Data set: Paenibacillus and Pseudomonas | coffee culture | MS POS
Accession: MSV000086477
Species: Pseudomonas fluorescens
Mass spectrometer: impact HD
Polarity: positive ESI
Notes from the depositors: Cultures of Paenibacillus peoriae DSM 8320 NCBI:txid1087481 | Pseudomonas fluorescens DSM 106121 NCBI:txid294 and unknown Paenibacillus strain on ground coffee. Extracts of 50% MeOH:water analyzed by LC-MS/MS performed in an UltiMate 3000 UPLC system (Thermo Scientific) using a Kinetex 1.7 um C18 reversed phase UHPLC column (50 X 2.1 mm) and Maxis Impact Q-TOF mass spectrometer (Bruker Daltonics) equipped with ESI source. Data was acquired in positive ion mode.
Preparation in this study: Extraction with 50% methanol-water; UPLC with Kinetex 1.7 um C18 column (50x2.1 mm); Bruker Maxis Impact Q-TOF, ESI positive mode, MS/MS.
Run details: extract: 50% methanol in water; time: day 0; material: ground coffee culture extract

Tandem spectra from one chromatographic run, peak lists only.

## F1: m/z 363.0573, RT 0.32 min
HIGH [above 30% of base peak] | 138.0184
MID [5-30%] | 160.0048, 166.9184, 169.0672, 175.9820, 187.0142, 204.0740, 228.1231
LOW [below 5%] | 98.9311, 116.0087, 124.9510, 131.9829, 136.9031, 139.0230, 157.0007, 189.0193, 195.0473, 211.0920, 224.1016, 228.0994, 247.0480, 363.0537

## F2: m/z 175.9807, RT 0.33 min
HIGH [above 30% of base peak] | 95.9998
MID [5-30%] | 97.0040, 120.0406, 131.9842, 132.0450, 168.9901
LOW [below 5%] | 96.0354, 98.0532, 98.9330, 100.0704, 100.9651, 117.0161, 118.9816, 129.0003, 134.0591, 136.9750, 145.0000, 147.0186, 150.9767, 174.0646, 174.1141, 175.9804

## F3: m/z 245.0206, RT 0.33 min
HIGH [above 30% of base peak] | 122.0575, 124.0372
MID [5-30%] | 95.9982, 100.9641, 102.9627, 107.0298, 118.9784, 119.9811, 136.0397, 136.9936, 138.9906, 142.9829, 145.0013, 160.9978, 163.0139, 179.0112
LOW [below 5%] | 108.0381, 125.0414, 138.0207, 187.0162, 230.0970, 243.1155

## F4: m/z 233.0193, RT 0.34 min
HIGH [above 30% of base peak] | 110.0285, 124.0368
MID [5-30%] | 82.0045, 94.0197, 95.9999, 100.9654, 104.0641, 108.0390, 118.9793, 122.0573, 125.0402, 126.0165, 136.9039, 136.9934, 138.0194, 144.9969, 154.0406, 162.0711, 173.0341, 174.0482, 191.0477, 217.0830

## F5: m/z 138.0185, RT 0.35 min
HIGH [above 30% of base peak] | 92.0044, 94.0199, 110.0180, 118.9959, 136.0358, 138.0182
MID [5-30%] | 64.9872, 77.9841, 80.0012, 91.9784, 93.0114, 95.9984, 107.0305, 108.0023, 109.0096, 111.9970, 120.0039, 120.0422, 122.0205, 123.0288, 125.0061, 126.0182

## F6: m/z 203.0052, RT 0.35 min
HIGH [above 30% of base peak] | 100.9651, 118.9793, 132.0440, 136.9928, 143.0343
MID [5-30%] | 94.0204, 98.9996, 101.9669, 107.0309, 110.9627, 119.9808, 120.0412, 120.9792, 126.0161, 133.0499, 137.9934, 158.0635, 160.0417, 163.0114, 163.9637, 176.0768, 178.9968

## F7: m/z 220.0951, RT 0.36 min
HIGH [above 30% of base peak] | 136.0258, 148.0277, 160.0300, 220.0954
MID [5-30%] | 118.9801, 118.9956, 149.0313, 161.0323, 163.9678, 176.0654, 187.0576, 202.0829
LOW [below 5%] | 107.0310, 120.0417, 132.0332, 134.0600, 135.0296, 137.0095, 178.9942, 181.9804, 186.0511, 194.0921

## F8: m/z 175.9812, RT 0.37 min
HIGH [above 30% of base peak] | 95.9998, 118.9794, 120.0414, 132.0444
MID [5-30%] | 98.9318, 100.9663, 118.0255, 120.9859, 121.0369, 126.0022, 126.9862, 132.9963, 134.0589, 136.9939, 144.0167, 146.0613, 148.0409, 154.9889, 157.0003, 162.0292, 168.9923, 174.0634

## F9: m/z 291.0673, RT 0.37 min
HIGH [above 30% of base peak] | 118.9802, 144.9997, 169.0043, 175.0160, 187.0164, 188.0189, 191.0503, 205.0285
MID [5-30%] | 100.9656, 124.0375, 126.9883, 157.0014, 159.0176, 160.9992, 166.0538, 174.0634, 189.0163, 201.0350, 203.0150, 217.0324, 270.0760, 289.1217

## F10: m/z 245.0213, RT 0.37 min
HIGH [above 30% of base peak] | 100.9646, 118.9792, 124.0372, 136.9934, 160.9978
MID [5-30%] | 101.9663, 110.0172, 112.0094, 119.9807, 120.9782, 122.0571, 130.9805, 136.0396, 137.9939, 138.0560, 138.9907, 142.0003, 142.9827, 145.0007, 168.0338, 179.0085, 186.0333

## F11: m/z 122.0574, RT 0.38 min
HIGH [above 30% of base peak] | 107.0308
MID [5-30%] | 92.0039, 106.0229, 108.0345, 122.0570
LOW [below 5%] | 80.0016, 93.0084, 95.9994

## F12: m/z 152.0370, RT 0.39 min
HIGH [above 30% of base peak] | 109.0105
MID [5-30%] | 80.0012, 108.0021, 110.0161, 122.0210, 150.0577, 152.0371
LOW [below 5%] | 92.0037, 106.0230, 107.0308, 120.0416, 125.0082, 126.0151, 134.0224, 136.0385

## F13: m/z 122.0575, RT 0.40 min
HIGH [above 30% of base peak] | 107.0309
MID [5-30%] | 92.0041, 106.0224, 108.0346, 122.0576
LOW [below 5%] | 80.0008, 93.0082, 96.0010, 110.0189

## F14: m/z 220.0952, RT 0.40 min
HIGH [above 30% of base peak] | 136.0260, 148.0274, 160.0298, 220.0951
MID [5-30%] | 98.9315, 100.9647, 107.0305, 110.0184, 118.9790, 118.9954, 132.0435, 134.0226, 136.9930, 159.0348, 163.9677, 174.0609, 176.0752, 178.9925, 181.9807, 197.0060, 202.0826, 218.0942

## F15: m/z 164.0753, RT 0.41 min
HIGH [above 30% of base peak] | 107.0310, 120.0410, 121.0481, 123.0287
MID [5-30%] | 92.0041, 94.0200, 100.9638, 106.0233, 108.0023, 108.0350, 118.9792, 122.0216, 125.0084, 132.0391, 133.0168, 136.0398, 136.9926, 147.0339, 148.0417, 151.0294, 164.0750
LOW [below 5%] | 104.0057

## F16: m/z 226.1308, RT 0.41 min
HIGH [above 30% of base peak] | 118.9788, 125.0324, 136.9938, 154.0411, 178.0437, 209.1032, 224.1046
MID [5-30%] | 70.0141, 83.9964, 84.0336, 95.9995, 100.9653, 110.0181, 134.0236, 136.0397, 138.0191, 152.0365, 153.0075, 162.0267, 164.0390, 181.1041, 224.0684

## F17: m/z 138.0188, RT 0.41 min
HIGH [above 30% of base peak] | 94.0195, 95.9993, 110.0184, 138.0189
MID [5-30%] | 77.9835, 80.0005, 82.0170, 92.0037, 93.0121, 95.0258, 107.0309, 108.0031, 108.0389, 109.0104, 111.9984, 118.9944, 120.0418, 122.0207, 123.0293, 125.0088, 136.0401
LOW [below 5%] | 111.0215

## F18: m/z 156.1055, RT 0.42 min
HIGH [above 30% of base peak] | 156.1055
MID [5-30%] | 70.0139, 84.0338, 85.0176, 94.0196, 96.0363, 97.0428, 98.0527, 108.0389, 109.0104, 110.0557, 117.0174, 123.0290, 123.0651, 136.0396, 138.0924
LOW [below 5%] | 91.0098, 95.0170, 98.9310, 118.9780, 126.0169, 138.0193

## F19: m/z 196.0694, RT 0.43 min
HIGH [above 30% of base peak] | 109.0102, 138.0303
MID [5-30%] | 83.0127, 96.0002, 96.0367, 98.0523, 107.0305, 108.0025, 110.0282, 120.0412, 122.0219, 123.0049, 123.0293, 134.0235, 136.0394, 139.0331, 148.0417, 150.0584, 178.0571, 194.0551, 194.0901, 196.0703

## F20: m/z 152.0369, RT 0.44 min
HIGH [above 30% of base peak] | 108.0022, 109.0104, 122.0214, 150.0567, 152.0370
MID [5-30%] | 80.0008, 94.0196, 96.0003, 106.0225, 107.0296, 109.0326, 110.0167, 117.0166, 120.0404, 123.0276, 126.0178, 133.0140, 133.0396, 134.0234, 135.0191, 135.0550, 136.0403

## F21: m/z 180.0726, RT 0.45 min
HIGH [above 30% of base peak] | 107.0306, 120.0416, 122.0211, 136.0397, 151.0290, 180.0729
MID [5-30%] | 92.0042, 93.0120, 95.9992, 106.0221, 108.0032, 110.0185, 118.0247, 121.0466, 123.0289, 134.0231, 137.0465, 148.0404, 164.0388, 165.0459, 178.0573, 178.0942

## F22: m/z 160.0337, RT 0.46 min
HIGH [above 30% of base peak] | 80.9852, 98.0518, 100.9656, 108.0015, 108.9896, 110.9873, 117.9791, 118.9793, 129.0029, 136.9931, 143.0219, 146.9795, 147.0166, 148.9945
MID [5-30%] | 98.9316, 108.9719, 116.9463, 119.9804, 130.9819, 133.0392, 134.0273, 158.1220

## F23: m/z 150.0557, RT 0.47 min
HIGH [above 30% of base peak] | 150.0574
MID [5-30%] | 80.0011, 80.9854, 107.0294, 108.0022, 109.0100, 117.0175, 120.0054, 122.0208, 123.0270, 126.0166, 133.0149, 134.0224
LOW [below 5%] | 70.9980, 93.0126, 94.0204, 104.0072, 106.0224, 110.0174, 120.0410, 131.0226, 148.0410

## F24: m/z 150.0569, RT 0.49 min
HIGH [above 30% of base peak] | 150.0574
MID [5-30%] | 80.0015, 80.9855, 108.0023, 109.0100, 120.0048, 122.0207, 126.0168, 134.0231
LOW [below 5%] | 92.0040, 94.0192, 104.0070, 106.0226, 107.0293, 110.0169, 117.0167, 120.0413, 123.0259, 131.0253, 133.0159, 135.0288, 148.0417

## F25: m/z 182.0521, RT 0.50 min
HIGH [above 30% of base peak] | 108.0027, 136.0394
MID [5-30%] | 95.9994, 107.0304, 109.0103, 120.0412, 122.0211, 123.0284, 126.0164, 134.0242, 137.0444, 138.0186, 139.0268, 151.0293, 152.0348, 164.0391, 180.0729, 182.0526
LOW [below 5%] | 80.0003, 94.0205, 110.0177, 118.9789

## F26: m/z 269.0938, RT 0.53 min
HIGH [above 30% of base peak] | 136.0253, 211.0824
MID [5-30%] | 114.0144, 137.0303, 139.0508, 142.0505, 183.0838, 197.0648, 267.1204
LOW [below 5%] | 108.0038, 111.0493, 122.0208, 126.0177, 134.0237, 140.0357, 151.0525, 169.0672, 189.0754, 193.0700, 212.0848, 223.0835, 269.0943

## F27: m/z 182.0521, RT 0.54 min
HIGH [above 30% of base peak] | 108.0029, 122.0212, 136.0393, 180.0725
MID [5-30%] | 94.0201, 96.0009, 107.0304, 108.0372, 109.0098, 110.0179, 120.0408, 121.0383, 123.0285, 134.0227, 135.0544, 137.0449, 138.0202, 139.0272, 151.0287, 164.0390, 180.1079, 182.0520

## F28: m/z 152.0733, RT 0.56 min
HIGH [above 30% of base peak] | 80.9853, 109.0103, 150.0574
MID [5-30%] | 80.0005, 81.9884, 92.0044, 93.0120, 106.0226, 108.0025, 108.0385, 110.0160, 117.0180, 120.0048, 122.0206, 123.0271, 124.0382, 126.0164, 134.0235, 134.0588, 135.0304, 137.0107, 152.0729

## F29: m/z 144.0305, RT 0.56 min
HIGH [above 30% of base peak] | 83.9968, 124.0366, 142.0510
MID [5-30%] | 68.9815, 79.0051, 80.0012, 81.0098, 91.0054, 96.0371, 97.0189, 98.0161, 99.0208, 100.0334, 117.0178, 125.0395, 131.0251, 132.0300, 142.0290
LOW [below 5%] | 82.0181, 84.0335, 84.9994, 104.0055

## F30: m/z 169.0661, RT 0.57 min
HIGH [above 30% of base peak] | 107.0185, 108.0254, 118.0133, 119.0206, 133.0386
MID [5-30%] | 70.0129, 80.0019, 94.0188, 95.0159, 96.0365, 109.0095, 109.0313, 110.0167, 120.0249, 121.0367, 122.0208, 124.0372, 126.0164, 131.0230, 132.0315, 134.0227, 151.0529

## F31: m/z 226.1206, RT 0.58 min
HIGH [above 30% of base peak] | 96.0362, 98.0523, 124.0735, 226.1205
MID [5-30%] | 70.0141, 83.9966, 100.9802, 122.0568, 123.0647, 124.0374, 125.0324, 126.0893, 136.0396, 150.0581, 152.0738, 165.0592, 178.0565, 180.0731, 181.0682, 208.1072, 224.0683, 224.1048

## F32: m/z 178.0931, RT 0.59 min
HIGH [above 30% of base peak] | 107.0307, 120.0413, 132.0434, 178.0932
MID [5-30%] | 92.0038, 106.0231, 108.0386, 121.0481, 133.0159, 133.0496, 134.0224, 134.0594
LOW [below 5%] | 122.0215, 123.0289, 125.0083, 131.0231, 136.0400, 146.0611, 148.0412, 159.0603, 165.0461, 176.0410

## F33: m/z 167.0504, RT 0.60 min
HIGH [above 30% of base peak] | 107.0187, 108.0264, 119.0209, 121.0371, 122.0214
MID [5-30%] | 80.0009, 94.0182, 108.0026, 109.0108, 109.0329, 111.0140, 120.0259, 120.0404, 122.0437, 123.0294, 124.0367, 131.0229, 133.0163, 134.0218, 138.0188, 148.0414, 149.0372

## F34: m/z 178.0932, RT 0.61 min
HIGH [above 30% of base peak] | 107.0309, 108.0383, 120.0413, 132.0433, 178.0933
MID [5-30%] | 92.0038, 106.0228, 121.0484, 133.0504, 134.0592, 136.0394, 165.0464
LOW [below 5%] | 93.0110, 117.0178, 122.0215, 125.0094, 131.0245, 133.0161, 134.0230, 148.0415, 150.0213, 160.0433

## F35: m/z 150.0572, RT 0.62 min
HIGH [above 30% of base peak] | 93.0121, 106.0227, 150.0572
MID [5-30%] | 80.0016, 80.9856, 92.0041, 94.0174, 95.9991, 107.0307, 108.0024, 109.0102, 110.0182, 119.0208, 120.0048, 122.0208, 126.0177, 132.0433, 133.0485, 134.0220, 148.0782
LOW [below 5%] | 120.0409, 148.0393

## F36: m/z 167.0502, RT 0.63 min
HIGH [above 30% of base peak] | 109.0109, 122.0211
MID [5-30%] | 80.0013, 107.0184, 108.0021, 108.0265, 109.0337, 110.0159, 119.0210, 121.0367, 123.0281, 124.0353, 133.0152, 134.0228
LOW [below 5%] | 94.0201, 122.0449, 126.9886, 138.0189, 148.0416, 150.0221, 150.0561, 151.0534

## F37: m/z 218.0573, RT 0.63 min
HIGH [above 30% of base peak] | 218.0572
MID [5-30%] | 132.0437, 144.0456, 146.0622, 151.0296, 160.0310, 172.0464, 174.0615, 188.0424, 190.0583, 216.0769
LOW [below 5%] | 98.9320, 107.0309, 120.0418, 130.0276, 131.0335, 138.0188, 148.0279, 157.0526, 158.0629, 176.0401, 189.0475

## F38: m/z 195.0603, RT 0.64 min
HIGH [above 30% of base peak] | 138.0301
MID [5-30%] | 95.9995, 107.0311, 110.0298, 123.0039, 123.0287, 124.0109, 134.0239, 136.0397, 139.0335, 150.0575, 178.0565, 195.0607
LOW [below 5%] | 83.0127, 109.0089, 114.0151, 120.0409, 122.0215, 134.0590, 137.0459, 148.0404, 149.0114

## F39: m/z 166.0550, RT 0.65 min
HIGH [above 30% of base peak] | 109.0104
MID [5-30%] | 80.0013, 107.0182, 108.0031, 110.0154, 119.0210, 122.0210, 123.0289, 136.0389, 164.0755, 166.0551
LOW [below 5%] | 94.0200, 106.0225, 108.0266, 109.0330, 120.0409, 121.0377, 124.0340, 133.0151, 134.0228, 138.0189, 148.0417

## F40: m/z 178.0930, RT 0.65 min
HIGH [above 30% of base peak] | 107.0309, 108.0380, 120.0415, 132.0436, 178.0936
MID [5-30%] | 92.0040, 100.0315, 106.0232, 121.0480, 122.0206, 131.0238, 133.0497, 134.0243, 134.0592, 136.0389, 137.0454, 150.0207, 160.0435, 165.0473
LOW [below 5%] | 125.0094, 133.0152, 148.0418

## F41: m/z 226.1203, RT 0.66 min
HIGH [above 30% of base peak] | 96.0359, 98.0521, 136.0390, 178.0565, 181.0674, 226.1209
MID [5-30%] | 70.0137, 83.9964, 108.0026, 122.0197, 124.0376, 124.0732, 134.0236, 137.0451, 148.0412, 150.0558, 152.0743, 160.0432, 164.0383, 180.0729, 224.0680, 224.1055

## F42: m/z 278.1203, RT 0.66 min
HIGH [above 30% of base peak] | 260.1090, 276.1055, 278.1217
MID [5-30%] | 80.9860, 96.0368, 98.9314, 116.9447, 120.0422, 123.0049, 136.0396, 137.0238, 145.0411, 148.0417, 149.0255, 165.0237, 201.0650, 202.0621, 204.0754, 216.0400, 232.1106, 234.0919, 276.1357

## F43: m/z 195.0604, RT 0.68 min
HIGH [above 30% of base peak] | 138.0302, 195.0607
MID [5-30%] | 83.0126, 107.0310, 110.0298, 114.0144, 123.0042, 134.0235, 136.0389, 139.0329, 150.0572, 178.0569, 193.0707
LOW [below 5%] | 95.9998, 108.9987, 123.0295, 124.0064, 134.0592, 137.0425, 148.0414, 149.0227, 164.0393

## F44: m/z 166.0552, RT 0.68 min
HIGH [above 30% of base peak] | 109.0105, 164.0756, 166.0550
MID [5-30%] | 80.0006, 94.0200, 107.0194, 108.0021, 108.0275, 110.0161, 119.0210, 120.0409, 121.0384, 122.0215, 123.0285, 133.0157, 134.0227, 136.0394, 146.0259, 148.0412, 149.0478, 150.0038, 164.0220

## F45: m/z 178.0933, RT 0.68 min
HIGH [above 30% of base peak] | 80.9856, 107.0310, 108.0384, 120.0411, 132.0432, 178.0933
MID [5-30%] | 92.0031, 100.0322, 106.0228, 108.0023, 121.0480, 122.0215, 123.0287, 133.0155, 133.0495, 134.0227, 134.0586, 136.0391, 148.0415, 160.0432, 165.0476, 176.0759

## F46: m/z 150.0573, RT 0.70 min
HIGH [above 30% of base peak] | 93.0125, 150.0575
MID [5-30%] | 80.9857, 92.0054, 94.0182, 96.0007, 106.0231, 107.0194, 108.0023, 109.0099, 110.0180, 117.0170, 119.0199, 122.0203, 123.0274, 132.0436, 133.0152, 133.0503, 134.0228, 137.0467, 148.0404, 148.0782

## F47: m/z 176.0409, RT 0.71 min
HIGH [above 30% of base peak] | 80.9855
MID [5-30%] | 81.9894, 96.0000, 107.0310, 108.0379, 120.0413, 132.0428, 160.0320
LOW [below 5%] | 92.0048, 121.0490, 133.0151, 133.0496, 148.0408, 159.0252, 174.0613, 176.0407

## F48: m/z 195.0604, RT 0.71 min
HIGH [above 30% of base peak] | 138.0304
MID [5-30%] | 83.0131, 107.0307, 110.0299, 123.0038, 139.0331, 150.0579, 193.0704, 195.0608
LOW [below 5%] | 108.0022, 108.9987, 120.0409, 122.0211, 123.0291, 125.0283, 134.0244, 136.0398, 137.0437, 148.0417, 149.0266, 164.0387, 178.0573

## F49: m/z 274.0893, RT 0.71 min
HIGH [above 30% of base peak] | 259.0639, 274.0894
MID [5-30%] | 195.0607, 216.0415, 244.0396, 258.0567, 260.0677
LOW [below 5%] | 138.0283, 188.0428, 198.0279, 202.0605, 213.0526, 214.0593, 215.0688, 217.0461, 226.0267, 228.0784, 230.0574, 241.0516, 242.0599, 245.0436, 272.1094

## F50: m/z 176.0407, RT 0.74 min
HIGH [above 30% of base peak] | 80.9853, 174.0610
MID [5-30%] | 107.0307, 125.0080, 130.0276, 131.0349, 132.0430, 144.0459, 145.0495, 146.0612, 173.0532
LOW [below 5%] | 81.9894, 92.0033, 93.0112, 94.0197, 95.9992, 108.0376, 111.9977, 120.0405, 122.0208, 134.0231, 160.0307

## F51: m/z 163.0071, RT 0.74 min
HIGH [above 30% of base peak] | 88.9923, 116.9934, 134.0228, 135.0078, 136.0396, 148.0405, 149.0494
MID [5-30%] | 94.0202, 106.0226, 107.0301, 109.0101, 118.0259, 120.0061, 122.0207, 123.0291, 133.0158, 135.0544, 145.0419, 147.0345, 147.9871, 148.9951, 161.0388

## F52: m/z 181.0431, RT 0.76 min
HIGH [above 30% of base peak] | 108.0024, 122.0211, 123.0288, 134.0239, 136.0387, 138.0296, 162.0583, 181.0435
MID [5-30%] | 80.9857, 94.0193, 107.0305, 108.0375, 109.0100, 110.0293, 120.0408, 123.0045, 124.0009, 124.0352, 137.0454, 147.0329, 152.0365, 164.0392

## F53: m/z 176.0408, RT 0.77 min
HIGH [above 30% of base peak] | 80.9853, 144.0458, 174.0613
MID [5-30%] | 107.0307, 125.0088, 130.0276, 131.0349, 132.0432, 145.0497, 146.0616, 173.0536
LOW [below 5%] | 81.9887, 92.0044, 93.0118, 94.0199, 106.0220, 108.0357, 115.0133, 120.0416

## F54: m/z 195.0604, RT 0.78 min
HIGH [above 30% of base peak] | 138.0301
MID [5-30%] | 83.0125, 110.0296, 123.0035, 136.0401, 139.0324, 150.0570, 195.0602
LOW [below 5%] | 107.0310, 108.0026, 108.9999, 122.0219, 134.0235, 135.0544, 137.0457, 148.0405, 151.0282, 151.0618, 175.0575, 178.0568, 193.0702

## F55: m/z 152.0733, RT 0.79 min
HIGH [above 30% of base peak] | 95.9999, 150.0580
MID [5-30%] | 80.9854, 93.0119, 106.0232, 107.0183, 108.0034, 109.0105, 110.0187, 120.0412, 122.0205, 123.0279, 124.0371, 126.0168, 134.0226, 135.0296, 137.0457, 139.0260, 141.0063, 152.0720
LOW [below 5%] | 80.0007, 119.0346

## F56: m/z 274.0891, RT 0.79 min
HIGH [above 30% of base peak] | 259.0640, 274.0891
MID [5-30%] | 138.0294, 195.0605, 215.0699, 216.0414, 244.0380, 258.0557, 260.0678, 272.1104
LOW [below 5%] | 107.0307, 120.0416, 188.0435, 196.0672, 202.0604, 216.0778, 217.0460, 226.0267, 229.0795, 230.0572, 230.0953, 258.0937

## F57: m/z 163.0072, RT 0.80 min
HIGH [above 30% of base peak] | 88.9923, 116.9935, 135.0076, 161.0391
MID [5-30%] | 89.9967, 107.0308, 109.0104, 118.0273, 120.0059, 120.0415, 122.0214, 123.0295, 131.0346, 133.0150, 133.0434, 134.0230, 136.0385, 145.0423, 146.0236, 147.0336, 148.0409, 149.0486

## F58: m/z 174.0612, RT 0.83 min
HIGH [above 30% of base peak] | 144.0458, 174.0613
MID [5-30%] | 80.9854, 107.0308, 125.0087, 130.0276, 131.0356, 132.0429, 145.0509, 146.0614
LOW [below 5%] | 91.0083, 92.0044, 93.0120, 94.0198, 95.9995, 103.0112, 106.0225, 108.0345, 115.0139, 117.0183, 120.0416, 159.0331

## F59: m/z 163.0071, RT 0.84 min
HIGH [above 30% of base peak] | 88.9925, 116.9935, 135.0073
MID [5-30%] | 89.9950, 94.0201, 107.0079, 109.0112, 120.0409, 121.0465, 122.0215, 123.0286, 131.0368, 133.0159, 134.0234, 136.0394, 145.0426, 146.0249, 147.0331, 147.9877, 148.0410, 149.0476, 161.0400

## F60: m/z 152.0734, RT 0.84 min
HIGH [above 30% of base peak] | 96.0000
MID [5-30%] | 80.0008, 80.9856, 93.0132, 93.9830, 106.0243, 108.0027, 109.0102, 110.0187, 122.0207, 123.0279, 124.0370, 126.0171, 134.0228, 135.0299, 136.0030, 139.0274, 150.0570, 152.0740
LOW [below 5%] | 107.0304, 120.0408, 136.0392
